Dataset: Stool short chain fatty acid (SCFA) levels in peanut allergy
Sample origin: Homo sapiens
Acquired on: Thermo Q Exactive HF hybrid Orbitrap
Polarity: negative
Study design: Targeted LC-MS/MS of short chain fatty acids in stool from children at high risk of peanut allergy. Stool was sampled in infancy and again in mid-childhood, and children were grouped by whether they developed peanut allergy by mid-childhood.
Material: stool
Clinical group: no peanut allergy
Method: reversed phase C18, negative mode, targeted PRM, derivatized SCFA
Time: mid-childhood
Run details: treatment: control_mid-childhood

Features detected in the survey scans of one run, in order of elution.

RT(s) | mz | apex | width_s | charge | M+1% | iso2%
313 | 175.968 | 6.4e3 | 6 | - | - | -
314 | 273.924 | 8.3e3 | 26 | - | - | -
314 | 171.019 | 6.9e3 | 9 | - | - | -
314 | 174.828 | 6.0e3 | 2 | - | - | -
314 | 235.990 | 2.8e4 | 5 | - | - | -
314 | 207.984 | 1.1e4 | 5 | - | - | -
314 | 242.875 | 6.2e3 | 5 | - | - | -
314 | 336.891 | 6.2e3 | 3 | - | - | -
314 | 191.930 | 7.3e3 | 6 | - | - | -
314 | 174.997 | 7.2e3 | 6 | - | - | -
314 | 345.865 | 7.0e3 | 9 | - | - | -
314 | 272.035 | 6.8e3 | 3 | - | - | -
314 | 243.926 | 6.5e3 | 17 | - | - | -
314 | 355.894 | 5.9e3 | 3 | - | - | -
315 | 229.156 | 7.0e3 | 2 | - | - | -
315 | 318.875 | 7.0e3 | 13 | - | - | -
315 | 372.904 | 6.0e3 | 4 | - | - | -
315 | 360.106 | 2.8e4 | 5 | 1 | 17 | -
315 | 341.906 | 6.9e3 | 7 | - | - | -
315 | 166.894 | 6.8e3 | 10 | - | - | -
315 | 380.158 | 8.2e3 | 3 | - | - | -
315 | 174.828 | 7.5e3 | 2 | - | - | -
315 | 307.917 | 6.3e3 | 12 | - | - | -
316 | 191.019 | 9.0e3 | 7 | - | - | -
316 | 235.861 | 3.0e4 | 9 | - | - | -
316 | 200.890 | 6.1e3 | 9 | - | - | -
316 | 354.858 | 5.8e3 | 3 | - | - | -
317 | 353.857 | 9.3e3 | 5 | - | - | -
317 | 240.911 | 7.3e3 | 14 | - | - | -
317 | 299.828 | 6.4e3 | 3 | - | - | -
317 | 172.957 | 6.0e3 | 12 | - | - | -
317 | 330.087 | 9.2e3 | 4 | - | - | -
317 | 225.062 | 7.7e3 | 21 | - | - | -
317 | 227.913 | 6.5e3 | 5 | - | - | -
317 | 367.004 | 6.2e3 | 2 | - | - | -
317 | 259.910 | 5.9e3 | 4 | - | - | -
317 | 242.080 | 5.9e3 | 4 | - | - | -
317 | 340.115 | 2.4e4 | 3 | - | - | -
317 | 198.922 | 1.1e4 | 32 | - | - | -
318 | 227.901 | 7.2e3 | 3 | - | - | -
